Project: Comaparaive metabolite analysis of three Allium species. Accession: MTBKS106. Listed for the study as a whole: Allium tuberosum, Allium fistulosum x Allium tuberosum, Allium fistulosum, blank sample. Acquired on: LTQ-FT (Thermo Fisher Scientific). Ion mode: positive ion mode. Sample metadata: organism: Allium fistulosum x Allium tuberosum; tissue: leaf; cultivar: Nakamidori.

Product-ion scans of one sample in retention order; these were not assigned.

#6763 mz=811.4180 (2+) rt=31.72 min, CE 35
Product m/z, RA %
665.780, 7
666.544, 7
679.793, 26
680.525, 31
722.639, 12
736.572, 100
737.502, 20
787.808, 9
788.518, 11
793.193, 7
794.015, 4
801.738, 5
994.465, 4
1065.490, 9
1066.551, 4
1164.558, 16
1165.579, 10
1221.578, 6
1222.489, 4

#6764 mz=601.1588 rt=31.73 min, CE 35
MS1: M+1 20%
Product m/z, RA %
318.851, 5
378.870, 17
464.984, 100
514.975, 4

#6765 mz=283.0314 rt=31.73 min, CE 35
Product m/z, RA %
251.102, 6
265.105, 4
266.141, 23
267.046, 100

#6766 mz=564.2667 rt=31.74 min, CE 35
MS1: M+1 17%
Product m/z, RA %
213.091, 10
291.096, 4
357.085, 4
375.019, 21
392.978, 100
534.425, 7

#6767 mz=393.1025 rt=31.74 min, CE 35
Product m/z, RA %
127.101, 8
213.136, 10
231.044, 18
273.029, 21
291.064, 79
357.104, 21
375.068, 100

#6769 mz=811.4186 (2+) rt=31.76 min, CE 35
Product m/z, RA %
666.073, 13
680.102, 47
680.907, 7
722.612, 13
727.714, 6
736.594, 100
737.544, 23
787.837, 12
788.591, 11
793.552, 5
801.985, 5
1065.459, 8
1066.557, 4
1164.570, 15
1165.564, 9
1221.590, 5

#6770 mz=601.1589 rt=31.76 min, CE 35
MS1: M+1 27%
Product m/z, RA %
379.011, 18
404.845, 5
464.926, 100
515.021, 6
583.004, 4

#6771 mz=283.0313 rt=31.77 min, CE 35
Product m/z, RA %
251.078, 6
265.142, 5
266.142, 14
267.059, 100

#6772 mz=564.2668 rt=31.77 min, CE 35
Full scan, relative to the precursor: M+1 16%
Product m/z, RA %
213.037, 15
357.057, 6
374.838, 26
392.386, 11
392.990, 100
427.914, 4
471.727, 12
534.448, 12
535.694, 4
536.751, 6
542.963, 8

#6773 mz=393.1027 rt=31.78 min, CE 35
Product m/z, RA %
127.113, 7
213.005, 10
231.057, 14
249.065, 5
273.103, 19
291.130, 64
356.996, 21
374.978, 100

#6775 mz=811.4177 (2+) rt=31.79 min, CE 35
Product m/z, RA %
665.772, 9
666.493, 12
680.091, 74
681.062, 17
722.669, 21
723.496, 4
727.723, 7
736.302, 93
737.031, 100
788.175, 28
789.122, 7
793.214, 11
794.053, 6
801.812, 9
994.419, 7
1065.519, 13
1066.531, 7
1164.522, 25
1165.542, 19
1166.553, 6
1221.533, 9
1222.594, 7

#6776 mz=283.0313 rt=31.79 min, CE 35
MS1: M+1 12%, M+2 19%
Product m/z, RA %
218.967, 5
251.157, 5
265.023, 5
266.281, 17
267.019, 100
268.086, 4

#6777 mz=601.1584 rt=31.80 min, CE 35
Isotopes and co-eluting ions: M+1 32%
Product m/z, RA %
378.980, 13
464.876, 100
514.989, 13
583.108, 6

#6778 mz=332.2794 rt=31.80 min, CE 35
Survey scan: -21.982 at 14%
Product m/z, RA %
132.167, 6
296.244, 5
314.256, 100

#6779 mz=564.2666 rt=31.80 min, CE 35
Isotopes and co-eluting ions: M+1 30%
Product m/z, RA %
212.983, 9
231.083, 4
291.197, 5
357.063, 7
374.916, 26
392.966, 100
410.966, 6
456.848, 4
462.456, 12
471.852, 24
509.486, 4
529.088, 6
534.284, 16
535.054, 17
536.373, 5
536.984, 5
537.852, 5
542.768, 16
545.496, 7
546.332, 5
548.618, 8
552.300, 5

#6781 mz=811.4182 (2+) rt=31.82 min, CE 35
Product m/z, RA %
666.144, 12
680.099, 47
681.040, 12
722.652, 14
727.640, 4
736.584, 100
737.506, 20
788.165, 16
788.888, 5
793.186, 7
801.720, 8
1065.480, 8
1066.509, 5
1164.539, 16
1165.551, 13
1221.557, 6
1222.636, 4

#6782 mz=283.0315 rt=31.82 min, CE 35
Product m/z, RA %
250.987, 7
265.062, 6
266.001, 13
267.047, 100

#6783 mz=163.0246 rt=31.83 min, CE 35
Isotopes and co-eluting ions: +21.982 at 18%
Product m/z, RA %
73.071, 6
81.103, 38
87.064, 4
111.058, 4
113.133, 4
118.976, 7
120.926, 100

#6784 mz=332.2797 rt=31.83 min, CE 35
Product m/z, RA %
132.090, 7
296.236, 7
314.276, 100

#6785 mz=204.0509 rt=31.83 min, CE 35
Product m/z, RA %
107.022, 5
129.961, 6
138.179, 10
139.991, 9
158.082, 4
158.988, 30
160.006, 19
162.078, 10
163.064, 37
171.162, 9
172.837, 8
174.042, 10
176.068, 100
177.097, 68
179.150, 12
180.072, 7
186.230, 15
191.799, 52
193.882, 9
194.935, 11

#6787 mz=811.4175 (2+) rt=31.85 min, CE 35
Product m/z, RA %
665.779, 6
666.404, 6
680.105, 48
681.003, 10
722.383, 7
723.145, 10
727.663, 4
736.615, 100
737.537, 15
788.066, 17
788.975, 5
793.177, 6
801.750, 8
994.490, 4
1065.486, 7
1066.534, 5
1164.545, 15
1165.543, 9
1221.591, 6
1222.664, 4

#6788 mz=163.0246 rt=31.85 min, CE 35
Product m/z, RA %
73.021, 6
81.071, 37
87.039, 4
91.107, 7
111.118, 4
113.006, 4
119.083, 7
120.979, 100

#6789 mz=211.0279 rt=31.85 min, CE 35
Product m/z, RA %
95.100, 4
123.157, 5
137.144, 7
147.088, 9
153.041, 5
155.079, 7
163.034, 5
169.198, 20
175.185, 9
182.118, 9
183.020, 11
190.112, 17
191.059, 5
193.085, 18
194.246, 11
195.105, 100
197.001, 8

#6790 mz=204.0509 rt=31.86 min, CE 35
Product m/z, RA %
108.083, 4
130.142, 35
138.130, 18
141.998, 4
143.084, 5
161.172, 18
163.087, 40
165.092, 5
166.077, 38
166.989, 26
168.037, 53
169.976, 12
170.868, 6
174.121, 29
176.080, 100
176.954, 45
183.124, 36
185.163, 15
186.131, 49
187.156, 7
188.927, 19
191.949, 45
193.076, 28
194.112, 22
196.015, 25

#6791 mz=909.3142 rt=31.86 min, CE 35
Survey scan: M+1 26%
Product m/z, RA %
350.710, 21
429.132, 19
506.979, 22
550.012, 20
560.205, 17
572.516, 25
576.615, 30
650.709, 14
686.392, 14
688.910, 15
712.374, 33
714.381, 16
744.562, 16
746.667, 15
753.573, 32
764.537, 17
774.702, 14
776.606, 22
782.209, 33
793.043, 28
808.286, 36
816.233, 29
838.476, 23
843.931, 39
879.143, 23
890.104, 30
891.077, 100
895.970, 33

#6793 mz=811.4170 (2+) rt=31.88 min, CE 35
Product m/z, RA %
538.387, 5
666.036, 19
679.799, 42
680.508, 50
681.379, 7
722.649, 23
723.658, 7
727.782, 6
728.484, 6
736.328, 100
736.998, 98
737.925, 9
787.808, 12
788.547, 24
793.214, 11
794.117, 10
802.067, 8
994.445, 6
1065.474, 13
1066.562, 10
1164.589, 32
1165.593, 15
1166.612, 6
1221.555, 8
1222.547, 7

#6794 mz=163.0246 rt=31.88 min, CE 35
Product m/z, RA %
81.062, 35
87.033, 4
91.094, 7
119.046, 7
120.948, 100

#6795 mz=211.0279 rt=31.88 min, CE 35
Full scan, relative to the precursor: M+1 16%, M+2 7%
Product m/z, RA %
67.082, 7
97.042, 7
108.978, 7
128.011, 4
135.171, 6
140.164, 8
149.082, 7
150.896, 8
153.100, 4
163.990, 5
165.159, 11
166.202, 5
167.141, 14
170.088, 20
173.215, 7
176.802, 4
179.046, 11
181.926, 22
183.008, 24
190.139, 29
193.131, 49
195.114, 100
197.162, 6
197.945, 10
198.886, 11
202.235, 9

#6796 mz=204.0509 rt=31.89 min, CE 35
Product m/z, RA %
133.005, 31
138.070, 26
139.971, 17
146.025, 11
156.003, 43
158.083, 15
160.088, 10
163.008, 19
165.999, 17
169.145, 11
169.980, 7
172.183, 9
174.049, 7
176.003, 98
176.997, 100
177.961, 8
179.067, 23
181.013, 22
182.962, 83
183.920, 21
189.170, 5
192.044, 68
200.253, 5

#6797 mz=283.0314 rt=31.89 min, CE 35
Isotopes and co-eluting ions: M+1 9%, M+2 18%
Product m/z, RA %
251.027, 5
265.069, 8
266.114, 19
267.050, 100

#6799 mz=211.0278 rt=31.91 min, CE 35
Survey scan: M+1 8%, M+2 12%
Product m/z, RA %
111.147, 5
113.154, 6
137.116, 4
141.015, 5
145.176, 5
170.032, 5
181.154, 14
193.091, 24
193.785, 4
195.087, 100
198.923, 8
203.954, 5

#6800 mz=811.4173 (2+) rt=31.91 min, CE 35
Product m/z, RA %
666.020, 12
680.100, 44
681.080, 8
722.381, 5
723.076, 7
736.606, 100
737.494, 20
788.116, 16
793.304, 8
801.681, 5
1065.411, 7
1164.526, 16
1165.554, 9
1221.531, 7

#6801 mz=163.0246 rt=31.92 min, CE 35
Product m/z, RA %
81.099, 38
87.032, 4
91.112, 6
113.058, 4
119.098, 6
121.058, 100

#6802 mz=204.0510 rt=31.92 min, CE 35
Product m/z, RA %
100.081, 5
118.842, 4
120.997, 4
131.151, 7
133.995, 5
140.033, 22
155.943, 4
160.016, 6
162.036, 17
163.013, 27
166.161, 4
168.191, 31
170.112, 21
175.100, 12
176.088, 100
176.991, 47
178.966, 19
181.157, 15
183.007, 86
185.239, 19
186.131, 42
189.009, 7
191.819, 53
192.880, 10
194.030, 40

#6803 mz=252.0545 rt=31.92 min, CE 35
Product m/z, RA %
135.136, 5
151.056, 6
164.069, 5
182.167, 8
194.194, 5
207.200, 39
208.092, 11
209.257, 9
210.238, 10
211.044, 100
224.159, 7
225.070, 4
229.052, 13
233.222, 8
234.221, 30
235.995, 6
237.028, 9
244.166, 29

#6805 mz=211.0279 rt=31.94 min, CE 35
Product m/z, RA %
149.073, 5
167.050, 5
181.187, 5
190.085, 31
193.040, 17
194.974, 100
197.152, 11

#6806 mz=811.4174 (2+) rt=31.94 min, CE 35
Product m/z, RA %
666.109, 15
679.821, 22
680.539, 29
722.686, 13
728.105, 4
736.603, 100
737.540, 14
788.072, 17
793.612, 7
801.694, 6
1065.542, 6
1066.621, 4
1164.535, 14
1165.553, 11
1221.527, 6

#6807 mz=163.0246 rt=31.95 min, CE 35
Product m/z, RA %
81.093, 36
91.071, 6
111.133, 4
119.041, 7
120.980, 100

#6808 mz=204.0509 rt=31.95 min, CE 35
Product m/z, RA %
115.052, 7
130.114, 12
133.118, 4
141.062, 5
143.010, 7
143.917, 9
145.014, 18
158.004, 16
160.175, 15
160.948, 15
162.873, 50
165.917, 13
167.950, 26
173.850, 4
175.956, 100
176.998, 62
179.104, 7
180.953, 4
183.063, 36
185.998, 30
188.015, 12
189.155, 13
191.921, 51
195.190, 5
196.869, 9
200.055, 15

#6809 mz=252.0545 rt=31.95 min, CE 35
Product m/z, RA %
126.905, 5
130.140, 6
151.152, 7
164.067, 7
182.078, 7
187.793, 5
189.063, 5
196.132, 5
206.062, 11
207.109, 100
207.864, 5
209.243, 4
210.154, 8
211.099, 97
216.165, 12
223.936, 19
225.169, 6
234.092, 43
235.138, 8
235.808, 6
237.266, 10
238.129, 9
244.183, 22

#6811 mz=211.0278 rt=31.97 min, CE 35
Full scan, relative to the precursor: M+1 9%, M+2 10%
Product m/z, RA %
119.093, 7
132.099, 8
141.081, 10
153.016, 5
155.130, 14
164.966, 5
167.016, 6
169.198, 10
169.930, 7
175.072, 5
176.936, 7
179.143, 10
181.870, 33
183.118, 15
190.129, 67
191.055, 9
193.052, 41
195.026, 100
196.164, 22
197.032, 9

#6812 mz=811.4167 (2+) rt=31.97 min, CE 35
Product m/z, RA %
666.136, 13
679.865, 29
680.531, 24
722.637, 15
727.708, 4
736.583, 100
737.466, 18
787.862, 10
788.620, 12
793.217, 6
801.682, 7
1065.557, 7
1066.494, 5
1164.594, 17
1165.531, 10
1221.550, 6
1222.625, 5

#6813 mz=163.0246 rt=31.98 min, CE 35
Product m/z, RA %
91.050, 8
119.050, 7
120.926, 100

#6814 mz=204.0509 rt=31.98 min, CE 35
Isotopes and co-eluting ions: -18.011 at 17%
Product m/z, RA %
112.910, 5
123.100, 15
129.996, 27
131.912, 11
137.848, 21
146.055, 25
148.125, 10
156.034, 4
158.017, 16
161.082, 11
162.035, 17
162.967, 57
167.101, 35
168.190, 29
169.046, 6
170.119, 25
174.079, 33
175.050, 11
176.116, 72
177.031, 60
178.951, 6
179.816, 7
183.087, 100
186.106, 72
189.107, 6
193.932, 23
194.825, 45
197.171, 10

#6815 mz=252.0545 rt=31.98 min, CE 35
Product m/z, RA %
130.059, 8
151.071, 10
188.138, 7
206.072, 15
207.231, 84
208.161, 9
210.054, 6
211.024, 100
220.074, 4
223.236, 4
224.057, 6
225.007, 4
228.861, 12
236.014, 14
238.078, 6
243.057, 17
243.884, 31

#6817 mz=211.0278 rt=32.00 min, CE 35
Product m/z, RA %
151.064, 4
153.887, 4
165.086, 8
167.021, 7
182.079, 8
183.134, 11
190.159, 26
193.033, 32
194.993, 100
196.033, 5
197.105, 9

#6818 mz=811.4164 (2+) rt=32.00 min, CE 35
Product m/z, RA %
308.243, 5
456.272, 5
665.751, 11
666.546, 12
680.063, 72
681.025, 16
722.335, 10
723.113, 15
727.760, 7
736.381, 100
737.171, 99
788.093, 25
789.120, 6
792.854, 4
793.647, 11
801.741, 10
994.491, 6
995.496, 4
1065.443, 13
1066.486, 6
1164.558, 25
1165.564, 15
1166.617, 4
1221.634, 11
1222.662, 6

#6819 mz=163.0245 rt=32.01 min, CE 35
Product m/z, RA %
73.090, 4
81.115, 38
87.002, 5
91.086, 7
118.979, 7
120.919, 100

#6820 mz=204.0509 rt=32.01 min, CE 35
Product m/z, RA %
113.953, 7
130.059, 13
142.008, 10
158.017, 6
160.090, 6
160.797, 6
161.889, 20
163.005, 17
166.159, 22
167.120, 13
167.976, 14
172.210, 6
174.030, 16
176.133, 86
177.107, 36
177.953, 10
178.985, 6
182.971, 100
185.979, 42
188.070, 5
191.890, 43
192.998, 16
194.982, 14

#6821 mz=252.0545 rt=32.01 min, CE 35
Product m/z, RA %
176.873, 6
181.229, 7
182.135, 6
194.167, 5
206.149, 15
207.194, 70
208.170, 8
209.877, 4
211.075, 100
220.059, 6
222.922, 5
225.130, 4
225.900, 4
229.037, 21
233.083, 10
234.144, 35
236.005, 20
244.123, 57

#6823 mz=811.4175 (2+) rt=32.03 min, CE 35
Product m/z, RA %
666.091, 12
680.091, 50
680.976, 9
722.324, 7
723.068, 9
736.593, 100
737.466, 20
787.864, 10
788.612, 12
793.247, 8
794.114, 5
801.817, 6
1065.422, 8
1066.442, 6
1164.576, 18
1165.557, 10
1221.566, 9
1222.526, 5
